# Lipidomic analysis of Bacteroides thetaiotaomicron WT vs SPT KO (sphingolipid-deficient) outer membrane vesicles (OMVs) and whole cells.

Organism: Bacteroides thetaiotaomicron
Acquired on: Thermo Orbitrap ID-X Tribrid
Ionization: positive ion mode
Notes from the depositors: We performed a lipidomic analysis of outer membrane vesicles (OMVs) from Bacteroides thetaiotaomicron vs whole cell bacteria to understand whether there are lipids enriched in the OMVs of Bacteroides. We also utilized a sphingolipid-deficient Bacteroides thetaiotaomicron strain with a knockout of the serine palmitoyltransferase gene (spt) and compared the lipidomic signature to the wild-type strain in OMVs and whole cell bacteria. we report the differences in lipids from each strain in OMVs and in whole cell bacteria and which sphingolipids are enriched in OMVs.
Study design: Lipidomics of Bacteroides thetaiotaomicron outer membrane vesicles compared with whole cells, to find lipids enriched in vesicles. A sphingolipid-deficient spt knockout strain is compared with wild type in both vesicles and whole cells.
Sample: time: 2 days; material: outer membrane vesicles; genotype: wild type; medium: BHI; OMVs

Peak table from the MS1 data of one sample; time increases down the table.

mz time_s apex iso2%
1282.977 741 1.2e5 -
678.450 742 5.1e4 -
300.914 742 5.1e4 -
788.413 743 5.3e4 -
834.905 743 5.1e4 -
232.928 743 8.6e4 -
669.787 745 6.6e4 -
897.789 745 9.3e4 -
232.928 745 9.2e4 -
299.895 745 7.3e4 -
892.833 745 7.7e4 -
1499.411 746 6.5e4 -
719.924 747 5.2e4 -
232.928 748 9.8e4 -
898.792 748 6.0e4 -
311.940 749 8.0e4 -
403.854 749 7.4e4 -
565.828 749 5.6e4 -
703.787 749 5.2e4 -
893.837 749 6.7e4 -
597.809 750 7.0e4 -
560.831 750 5.7e4 -
864.757 750 5.2e4 -
660.937 750 5.1e4 -
232.928 751 1.1e5 -
926.728 751 5.4e4 -
708.750 751 5.0e4 -
434.335 752 7.9e4 -
587.549 752 5.2e4 -
807.919 753 5.5e4 -
460.927 753 5.3e4 -
576.815 753 5.3e4 -
665.796 754 5.4e4 -
566.823 754 6.2e4 -
795.421 754 5.3e4 -
656.983 754 2.4e5 -
232.928 755 1.1e5 -
1243.942 755 9.8e4 -
570.823 755 8.5e4 -
657.484 755 6.6e4 -
381.899 755 6.5e4 -
655.336 755 5.1e4 -
912.808 756 7.1e4 -
907.852 756 7.2e4 -
1057.916 756 6.6e4 -
1310.951 756 1.8e5 -
1111.925 756 6.1e4 -
1332.933 757 6.8e4 -
640.814 757 5.8e4 -
1244.943 757 5.6e4 -
529.462 757 5.4e4 -
421.233 757 5.3e4 -
674.953 757 2.6e5 -
1068.350 757 5.5e4 96
1294.986 758 2.3e5 -
859.606 758 1.6e5 -
1311.954 759 1.6e5 -
232.928 759 9.8e4 -
228.196 759 6.7e4 -
918.849 759 5.8e4 -
740.434 759 6.1e4 -
923.804 759 5.5e4 -
1276.014 759 1.2e5 -
675.956 759 1.0e5 -
794.920 760 5.2e4 -
256.965 760 2.0e5 -
232.928 760 1.0e5 -
911.804 761 1.1e5 -
458.275 761 6.0e4 -
739.932 761 7.5e4 -
232.928 762 9.5e4 -
1296.993 762 7.1e4 -
1312.957 762 6.9e4 -
824.742 762 5.8e4 -
696.782 762 5.7e4 -
576.815 762 5.6e4 -
906.849 762 1.2e5 -
762.779 762 5.4e4 -
659.288 763 9.0e4 -
237.164 763 5.4e4 -
566.824 763 5.1e4 -
899.804 764 8.9e4 -
894.849 764 6.7e4 -
757.757 764 5.1e4 -
644.803 764 5.2e4 -
813.762 764 5.2e4 -
534.859 764 5.0e4 -
503.868 766 5.3e4 -
680.828 766 6.1e4 -
417.870 766 5.3e4 -
480.887 766 5.2e4 -
478.827 766 5.0e4 -
232.928 766 1.1e5 -
943.730 766 7.4e4 -
621.782 766 5.4e4 -
702.785 766 5.2e4 -
248.966 767 1.2e5 -
537.536 767 5.0e4 -
533.812 767 5.0e4 -
944.733 767 7.3e4 -
565.828 768 6.0e4 -
662.788 769 7.0e4 -
926.728 769 6.0e4 -
695.787 769 5.2e4 -
597.809 769 7.1e4 -
566.824 769 5.0e4 -
613.817 770 5.5e4 -
644.803 770 5.3e4 -
457.885 771 6.3e4 -
428.911 771 5.1e4 -
511.836 771 5.1e4 -
316.953 771 9.1e4 -
587.549 771 6.2e4 -
232.928 771 1.3e5 -
932.865 771 6.5e4 -
375.882 771 5.2e4 -
937.820 772 7.4e4 -
675.787 772 5.8e4 -
552.837 772 5.4e4 -
908.864 773 1.5e5 -
641.964 773 6.0e4 -
913.820 773 1.6e5 25
925.820 773 1.2e5 -
514.844 773 5.3e4 -
263.934 773 5.4e4 -
878.722 774 6.5e4 -
482.882 774 1.6e5 -
920.864 774 1.0e5 -
918.729 774 5.5e4 -
644.803 774 8.5e4 -
245.924 775 5.6e4 -
232.928 775 1.1e5 -
926.823 775 7.8e4 -
675.956 775 5.2e4 -
909.868 776 1.1e5 -
651.810 776 5.4e4 -
761.761 776 7.2e4 -
694.784 776 6.6e4 -
699.790 776 6.2e4 -
590.426 777 5.2e4 -
232.928 778 1.3e5 -
485.857 778 5.8e4 -
680.480 778 5.4e4 -
622.801 779 5.2e4 -
601.799 779 5.1e4 -
1257.957 779 5.0e4 -
662.987 780 2.0e5 -
681.961 780 1.1e5 -
1289.026 780 8.8e4 -
506.858 780 5.7e4 -
534.859 780 5.5e4 -
286.274 780 5.4e4 -
926.728 780 5.3e4 -
346.908 780 1.5e5 -
232.928 781 1.2e5 -
509.885 781 5.7e4 -
1287.020 782 2.4e5 -
757.757 782 6.1e4 -
672.829 782 5.7e4 -
864.707 782 5.2e4 -
663.990 782 1.0e5 -
526.431 782 8.5e4 -
946.880 782 7.7e4 -
980.699 782 6.9e4 -
709.781 782 6.9e4 -
832.743 782 5.9e4 -
722.765 782 5.1e4 -
390.885 782 5.1e4 -
628.794 783 5.4e4 -
381.298 783 6.8e4 -
634.797 783 5.3e4 -
1288.023 783 1.9e5 -
641.794 783 7.7e4 -
1324.967 784 6.5e4 -
1309.002 784 6.4e4 -
638.811 784 8.1e4 -
951.835 784 6.5e4 -
559.845 784 5.9e4 -
558.868 784 5.6e4 -
452.395 785 5.4e4 -
663.489 785 1.7e5 -
939.835 785 1.5e5 -
232.928 785 1.3e5 -
422.835 785 5.1e4 -
952.726 785 5.1e4 -
708.802 785 5.1e4 -
536.854 786 1.6e5 -
934.880 786 1.2e5 -
549.829 786 7.9e4 -
522.839 786 2.2e5 -
392.940 786 1.5e5 -
565.828 786 5.7e4 -
811.761 786 5.3e4 -
656.982 786 5.3e4 -
699.790 786 5.0e4 -
612.840 787 1.0e5 -
367.883 787 6.7e4 -
232.928 787 1.4e5 -
648.801 787 5.5e4 -
965.851 787 7.7e4 -
